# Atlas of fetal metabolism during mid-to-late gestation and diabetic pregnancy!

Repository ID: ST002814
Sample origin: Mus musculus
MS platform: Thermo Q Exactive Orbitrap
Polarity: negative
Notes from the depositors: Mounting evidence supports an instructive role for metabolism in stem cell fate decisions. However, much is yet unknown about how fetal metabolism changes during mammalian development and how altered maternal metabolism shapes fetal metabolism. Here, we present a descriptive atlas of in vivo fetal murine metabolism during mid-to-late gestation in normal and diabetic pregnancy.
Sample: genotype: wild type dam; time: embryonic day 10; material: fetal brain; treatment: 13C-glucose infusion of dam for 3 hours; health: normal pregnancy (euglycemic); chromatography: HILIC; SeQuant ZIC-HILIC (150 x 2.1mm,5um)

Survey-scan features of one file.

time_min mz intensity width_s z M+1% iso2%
4.45 156.987 2.4e4 16 - - -
4.45 231.122 2.0e4 26 - - -
4.50 119.033 2.6e5 58 - - -
4.50 308.072 1.1e5 19 - - -
4.50 173.982 4.9e4 26 - - -
4.50 131.082 4.3e4 39 - - -
4.50 89.041 4.2e4 29 - - -
4.50 184.932 2.9e4 80 - - -
4.50 182.945 2.7e4 16 - - -
4.50 142.994 1.9e4 45 - - -
4.50 142.085 1.7e4 23 - - -
4.50 205.089 1.3e4 23 - - -
4.56 306.056 2.6e5 19 1 19 10
4.56 236.978 1.2e5 16 - - -
4.56 235.952 1.0e5 23 - - -
4.56 348.089 4.8e4 35 - - -
4.56 268.023 4.7e4 19 - - -
4.56 196.071 4.6e4 36 - - -
4.56 90.029 4.5e4 23 - - -
4.56 130.096 4.3e4 23 - - -
4.56 150.015 4.3e4 35 - - -
4.56 302.034 4.1e4 19 - - -
4.56 370.090 3.1e4 23 - - -
4.56 130.065 2.3e4 26 - - -
4.56 169.085 2.3e4 131 - - -
4.61 280.077 3.3e5 19 1 18 12
4.61 220.091 2.6e5 29 1 12 -
4.61 281.097 2.0e5 19 - - -
4.61 273.075 1.9e5 26 - - -
4.61 176.055 1.9e5 32 1 17 -
4.61 160.096 1.6e5 35 - - -
4.61 130.069 1.3e5 42 - - -
4.61 158.117 1.3e5 35 1 13 15
4.61 152.008 1.1e5 32 - - -
4.61 300.118 7.3e4 26 - - -
4.61 283.087 6.5e4 19 - - -
4.61 251.030 5.9e4 19 - - -
4.61 171.003 4.1e4 58 - - -
4.61 444.196 4.1e4 35 - - -
4.61 281.061 3.6e4 22 - - -
4.61 130.013 2.2e4 41 - - -
4.61 124.982 2.0e4 13 - - -
4.61 202.015 1.9e4 23 - - -
4.61 267.082 1.6e4 19 - - -
4.61 297.242 1.3e4 73 - - -
4.61 440.130 1.2e4 22 - - -
4.66 231.097 1.3e5 29 - - -
4.66 264.107 1.3e5 35 1 14 15
4.66 130.080 7.3e4 32 - - -
4.66 213.011 5.7e4 19 - - -
4.66 294.092 5.5e4 19 - - -
4.66 208.071 3.6e4 32 - - -
4.66 328.098 3.5e4 13 - - -
4.66 101.979 3.2e4 22 - - -
4.66 339.121 3.0e4 29 - - -
4.66 239.986 2.8e4 13 - - -
4.66 151.024 2.7e4 25 - - -
4.66 123.987 2.6e4 29 - - -
4.66 253.030 2.1e4 41 - - -
4.66 228.203 1.6e4 32 - - -
4.66 190.143 1.6e4 22 - - -
4.72 201.111 1.0e5 42 1 13 32
4.72 130.070 9.1e4 38 - - -
4.72 250.066 9.0e4 22 - - -
4.72 136.006 8.3e4 35 - - -
4.72 130.106 3.0e4 29 - - -
4.72 132.092 2.3e4 35 - - -
4.72 128.018 2.1e4 22 - - -
4.72 182.996 1.8e4 32 - - -
4.72 100.051 1.6e4 26 - - -
4.72 128.038 1.5e4 23 - - -
4.72 200.001 1.5e4 22 - - -
4.72 329.122 1.3e4 29 - - -
4.77 112.013 1.1e5 25 - - -
4.77 236.003 9.1e4 41 - - -
4.77 130.103 7.5e4 32 - - -
4.77 144.974 6.0e4 77 - - -
4.77 179.065 5.5e4 29 - - -
4.77 184.096 5.5e4 32 - - -
4.77 166.060 2.7e4 19 - - -
4.77 167.052 2.1e4 108 - - -
4.77 185.091 1.9e4 32 - - -
4.77 178.062 1.7e4 16 - - -
4.77 215.102 1.6e4 32 - - -
4.77 127.013 1.6e4 124 - - -
4.83 202.107 3.0e5 35 1 11 9
4.83 209.040 1.3e5 22 1 11 -
4.83 296.072 9.3e4 25 - - -
4.83 266.061 7.3e4 28 - - -
4.83 195.043 7.2e4 25 - - -
4.83 253.048 6.7e4 28 - - -
4.83 233.020 4.6e4 19 - - -
4.83 439.126 4.5e4 67 - - -
4.83 220.117 3.0e4 38 - - -
4.83 342.121 2.7e4 16 - - -
4.83 127.049 2.7e4 22 - - -
4.83 290.123 2.4e4 25 - - -
4.83 189.086 1.8e4 22 - - -
4.83 245.113 1.4e4 19 - - -
4.83 512.251 1.2e4 13 - - -
4.88 126.018 2.1e5 28 - - -
4.88 150.038 1.8e5 22 - - -
4.88 390.132 1.1e5 35 1 19 -
4.88 231.022 1.0e5 22 - - -
4.88 146.063 9.9e4 16 - - -
4.88 188.034 8.0e4 19 - - -
4.88 131.008 7.9e4 28 - - -
4.88 148.062 4.6e4 16 - - -
4.88 232.024 3.8e4 19 - - -
4.88 317.099 3.8e4 32 - - -
4.88 244.030 3.7e4 16 - - -
4.88 265.121 3.1e4 16 - - -
4.88 418.181 2.9e4 60 - - -
4.88 187.083 2.4e4 28 - - -
4.88 310.128 2.1e4 44 - - -
4.88 268.058 2.1e4 19 - - -
4.88 182.011 1.9e4 25 - - -
4.88 112.997 1.5e4 35 - - -
4.88 165.029 1.5e4 16 - - -
4.93 74.023 1.9e5 25 - - -
4.93 95.023 1.2e5 28 - - -
4.93 98.023 1.0e5 60 - - -
4.93 115.002 8.4e4 76 - - -
4.93 104.034 6.3e4 22 - - -
4.93 168.026 6.0e4 25 - - -
4.93 153.029 5.9e4 32 - - -
4.93 283.132 5.4e4 28 - - -
4.93 148.022 5.0e4 25 - - -
4.93 137.023 4.5e4 38 - - -
4.93 357.132 4.3e4 25 - - -
4.93 100.039 3.9e4 32 - - -
4.93 134.080 3.3e4 35 - - -
4.93 147.041 3.3e4 22 - - -
4.93 319.075 3.0e4 16 - - -
4.93 322.007 2.7e4 16 - - -
4.93 266.088 2.3e4 28 - - -
4.93 317.077 2.1e4 29 - - -
4.93 337.086 2.0e4 16 - - -
4.93 288.057 1.8e4 16 - - -
4.93 366.102 1.6e4 22 - - -
4.93 203.090 1.5e4 22 - - -
4.93 162.075 1.4e4 19 - - -
4.93 160.948 1.4e4 35 - - -
4.93 120.037 1.3e4 28 - - -
4.98 199.069 1.8e5 53 1 12 -
4.98 126.903 1.6e5 22 - - -
4.98 192.032 1.2e5 47 - - -
4.98 293.097 1.1e5 22 - - -
4.98 146.039 6.6e4 22 - - -
4.98 189.075 5.8e4 98 - - -
4.98 171.039 4.1e4 25 - - -
4.98 233.076 4.0e4 25 - - -
4.98 267.072 3.7e4 32 - - -
4.98 148.036 3.2e4 19 - - -
4.98 148.060 3.2e4 32 - - -
4.98 176.000 3.0e4 22 - - -
4.98 146.091 2.8e4 16 - - -
4.98 320.009 2.8e4 16 - - -
4.98 143.044 2.7e4 25 - - -
4.98 82.028 2.6e4 28 - - -
4.98 380.129 2.5e4 16 - - -
4.98 134.026 2.4e4 19 - - -
4.98 70.028 2.2e4 16 - - -
4.98 291.082 2.2e4 16 - - -
4.98 182.896 2.1e4 60 - - -
4.98 84.044 2.0e4 19 - - -
4.98 211.107 1.8e4 44 - - -
4.98 140.010 1.5e4 19 - - -
4.98 384.175 1.4e4 16 - - -
5.03 203.066 3.0e5 25 1 16 7
5.03 189.039 2.2e5 19 - - -
5.03 225.063 1.3e5 22 1 13 -
5.03 320.160 1.3e5 19 - - -
5.03 182.055 9.7e4 19 - - -
5.03 414.168 8.4e4 22 1 19 -
5.03 146.026 7.1e4 22 - - -
5.03 146.065 6.1e4 25 - - -
5.03 404.165 4.1e4 44 - - -
5.03 206.076 3.4e4 16 - - -
5.03 229.106 2.6e4 50 - - -
5.03 184.933 2.5e4 67 - - -
5.03 182.979 2.5e4 35 - - -
5.03 320.060 2.4e4 19 - - -
5.03 179.019 2.2e4 12 - - -
5.03 209.022 2.0e4 19 - - -
5.03 350.118 1.9e4 16 - - -
5.03 241.037 1.8e4 16 - - -
5.03 116.049 1.7e4 19 - - -
5.09 155.044 1.7e5 22 - - -
5.09 337.042 8.5e4 28 1 27 16
5.09 316.115 6.1e4 19 - - -
5.09 199.017 5.3e4 19 - - -
5.09 199.054 5.2e4 25 - - -
5.09 284.014 4.5e4 16 - - -
5.09 185.020 4.0e4 28 - - -
5.09 182.945 2.9e4 50 - - -
5.09 180.032 2.7e4 22 - - -
5.09 158.044 2.5e4 37 - - -
5.14 346.089 1.7e5 13 - - -
5.14 403.110 1.4e5 16 1 14 -
5.14 254.014 1.1e5 19 - - -
5.14 344.073 8.3e4 16 - - -
5.14 433.120 8.0e4 16 - - -
5.14 338.071 6.7e4 19 - - -
5.14 434.157 6.3e4 34 - - -
5.14 137.034 5.9e4 34 - - -
5.14 355.089 4.2e4 12 - - -
5.14 368.071 4.1e4 19 - - -
5.14 387.115 3.8e4 13 - - -
5.14 437.167 3.6e4 12 - - -
5.14 459.172 2.9e4 22 - - -
5.14 367.116 2.9e4 56 - - -
5.14 217.106 2.9e4 54 - - -
5.14 167.033 2.7e4 25 - - -
5.14 417.126 2.4e4 16 - - -
5.14 392.076 2.4e4 19 - - -
5.14 242.042 2.3e4 22 - - -
5.14 382.100 2.1e4 12 - - -
5.14 193.035 1.7e4 19 - - -
5.14 122.023 1.3e4 47 - - -
5.19 259.128 2.1e5 31 1 11 -
5.19 373.001 1.9e5 41 - - -
5.19 303.010 1.3e5 35 - - -
5.19 420.125 9.5e4 35 - - -
5.19 390.078 8.8e4 31 - - -
5.19 225.032 8.8e4 31 - - -
5.19 80.973 7.6e4 31 - - -
5.19 373.052 4.4e4 19 - - -
5.19 389.083 4.3e4 16 - - -
5.19 136.039 3.7e4 31 - - -
5.19 325.034 3.7e4 19 - - -
5.19 302.013 3.6e4 35 - - -
5.19 399.115 3.1e4 16 - - -
5.19 516.158 2.8e4 12 - - -
5.19 224.036 2.2e4 22 - - -
5.19 166.031 2.2e4 64 - - -
5.19 727.245 1.9e4 12 - - -
5.19 493.156 1.9e4 12 - - -
5.19 264.159 1.6e4 22 - - -
5.19 461.115 1.6e4 22 - - -
5.19 246.960 1.4e4 50 - - -
5.24 389.047 2.3e5 22 1 14 -
5.24 199.005 2.1e5 31 - - -
5.24 199.026 1.9e5 31 - - -
5.24 199.064 1.8e5 28 - - -
5.24 199.028 1.7e5 28 - - -
5.24 293.113 1.4e5 31 1 19 -
5.24 407.066 8.4e4 22 - - -
5.24 357.068 4.2e4 16 - - -
5.24 199.111 3.9e4 38 - - -
5.24 236.992 3.6e4 35 - - -
5.24 78.957 3.3e4 31 - - -
5.24 129.011 3.1e4 35 - - -
5.24 199.021 3.1e4 19 - - -
5.24 158.027 3.1e4 35 - - -
5.24 203.029 2.6e4 12 - - -
5.24 429.048 2.4e4 22 - - -
5.24 132.101 2.2e4 28 - - -
5.24 422.141 1.8e4 22 - - -
5.29 410.123 3.3e5 35 1 14 -
5.29 157.024 1.3e5 38 - - -
5.29 191.045 1.2e5 19 - - -
5.29 621.106 1.1e5 22 - - -
5.29 199.048 6.4e4 35 - - -
5.29 317.016 5.4e4 19 - - -
5.29 477.057 3.9e4 16 - - -
5.29 199.058 3.7e4 31 - - -
5.29 199.076 3.5e4 28 - - -
5.29 503.053 3.1e4 22 - - -
5.29 199.012 3.1e4 28 - - -
5.29 437.036 3.1e4 28 - - -
5.29 398.051 3.0e4 19 - - -
5.29 406.070 2.4e4 19 - - -
5.29 121.049 2.4e4 16 - - -
5.29 365.034 2.3e4 41 - - -
5.29 154.049 1.7e4 19 - - -
5.29 251.164 1.4e4 19 - - -
5.29 143.011 1.3e4 19 - - -
5.35 399.049 1.1e5 19 - - -
5.35 265.008 7.3e4 38 - - -
5.35 182.954 6.7e4 69 - - -
5.35 443.044 5.6e4 31 - - -
5.35 632.147 5.3e4 25 - - -
5.35 113.034 4.1e4 38 - - -
5.35 261.011 4.1e4 38 - - -
5.35 643.088 3.7e4 19 - - -
5.35 405.026 3.0e4 22 - - -
5.35 182.973 2.9e4 130 - - -
5.35 184.951 2.5e4 73 - - -
5.35 239.016 1.9e4 19 - - -
5.35 409.073 1.9e4 19 - - -
5.35 297.013 1.8e4 25 - - -
5.35 289.035 1.7e4 13 - - -
5.35 426.020 1.6e4 38 - - -
5.35 450.977 1.6e4 28 - - -
5.35 219.076 1.6e4 28 - - -
5.35 109.039 1.5e4 45 - - -
5.40 391.030 3.4e5 19 1 14 -
5.40 99.007 1.9e5 41 - - -
5.40 190.990 1.7e5 28 - - -
5.40 191.009 1.2e5 25 - - -
5.40 191.010 1.0e5 32 - - -
5.40 413.044 9.8e4 19 - - -
5.40 390.034 8.7e4 19 - - -
5.40 129.002 8.5e4 19 - - -
5.40 388.079 6.5e4 38 - - -
5.40 402.105 6.4e4 28 - - -
5.40 610.167 5.9e4 25 - - -
5.40 363.104 5.9e4 25 - - -
5.40 129.012 5.6e4 25 - - -
5.40 191.030 4.8e4 35 - - -
5.40 199.072 3.9e4 28 - - -
5.40 129.037 3.5e4 19 - - -
5.40 381.029 3.0e4 22 - - -
5.40 184.932 2.9e4 98 - - -
5.40 576.160 2.7e4 19 - - -
5.40 129.024 2.3e4 25 - - -
5.40 222.021 2.3e4 22 - - -
5.40 401.055 2.3e4 25 - - -
5.40 432.105 2.1e4 28 - - -
5.40 261.148 2.1e4 108 - - -
5.40 174.058 1.8e4 32 - - -
5.40 254.994 1.8e4 22 - - -
5.40 286.990 1.7e4 31 - - -
5.40 228.203 1.6e4 38 - - -
5.40 324.991 1.1e4 16 - - -
5.45 242.077 2.7e5 28 1 13 -
5.45 298.961 1.2e5 19 - - -
5.45 393.115 6.5e4 25 - - -
5.45 363.072 6.4e4 25 - - -
5.45 116.056 6.2e4 13 - - -
5.45 198.961 4.7e4 22 - - -
5.45 261.005 4.7e4 28 - - -
5.45 217.014 4.3e4 28 - - -
5.45 116.065 3.8e4 19 - - -
5.45 373.099 3.4e4 25 - - -
5.45 127.038 3.1e4 69 - - -
5.45 393.082 2.6e4 22 - - -
5.45 199.059 1.9e4 32 - - -
5.45 94.969 1.8e4 120 - - -
5.45 275.001 1.7e4 31 - - -
5.45 169.121 1.6e4 82 - - -
5.45 155.069 1.5e4 28 - - -
5.50 443.104 2.4e5 19 1 17 -
5.50 146.080 1.0e5 31 - - -
5.50 199.044 6.1e4 41 - - -
5.50 129.022 4.6e4 31 - - -
5.50 380.986 3.8e4 44 - - -
5.50 191.032 3.6e4 25 - - -
5.50 375.021 3.4e4 19 - - -
5.50 353.039 3.3e4 13 - - -
5.50 116.036 2.4e4 19 - - -
5.50 93.043 2.4e4 25 - - -
5.50 374.001 2.4e4 38 - - -
5.50 190.995 2.4e4 22 - - -
5.50 385.097 2.0e4 19 - - -
5.50 305.000 1.9e4 31 - - -
5.50 230.985 1.5e4 86 - - -
5.50 621.209 1.4e4 28 - - -
5.50 216.097 1.3e4 22 - - -
5.55 171.064 2.7e5 35 1 9 -
5.55 173.055 2.6e5 38 - - -
5.55 191.048 1.3e5 19 - - -
5.55 435.087 1.1e5 22 1 17 -
5.55 182.971 7.2e4 354 - - -
5.55 116.074 6.2e4 22 - - -
5.55 116.066 5.7e4 28 - - -
5.55 213.000 5.4e4 35 - - -
5.55 371.972 4.7e4 45 - - -
5.55 191.088 4.6e4 19 - - -
5.55 116.073 4.3e4 19 - - -
5.55 127.075 3.8e4 70 - - -
5.55 116.103 3.7e4 19 - - -
5.55 190.982 3.7e4 28 - - -
5.55 190.999 3.0e4 16 - - -
5.55 116.078 3.0e4 16 - - -
5.55 183.027 2.9e4 61 - - -
5.55 116.077 2.7e4 63 - - -
5.55 279.097 2.7e4 38 - - -
5.55 166.077 2.5e4 63 - - -
5.55 326.982 2.2e4 25 - - -
5.55 351.069 2.0e4 13 - - -
5.55 252.992 1.8e4 25 - - -
5.55 280.067 1.8e4 16 - - -
5.55 236.172 1.6e4 66 - - -
5.55 343.051 1.5e4 19 - - -
5.61 372.968 1.9e5 45 1 14 7
5.61 433.120 1.5e5 22 1 17 -
5.61 128.070 6.2e4 32 - - -
5.61 412.107 6.1e4 41 - - -
5.61 184.966 4.9e4 13 - - -
5.61 191.036 4.0e4 22 - - -
5.61 295.993 3.4e4 19 - - -
5.61 148.061 2.8e4 22 - - -
5.61 131.070 2.2e4 120 - - -
5.61 433.191 2.1e4 22 - - -
5.61 129.028 2.0e4 13 - - -
5.61 74.992 1.5e4 29 - - -
5.61 125.095 1.2e4 16 - - -
5.61 126.054 1.2e4 22 - - -
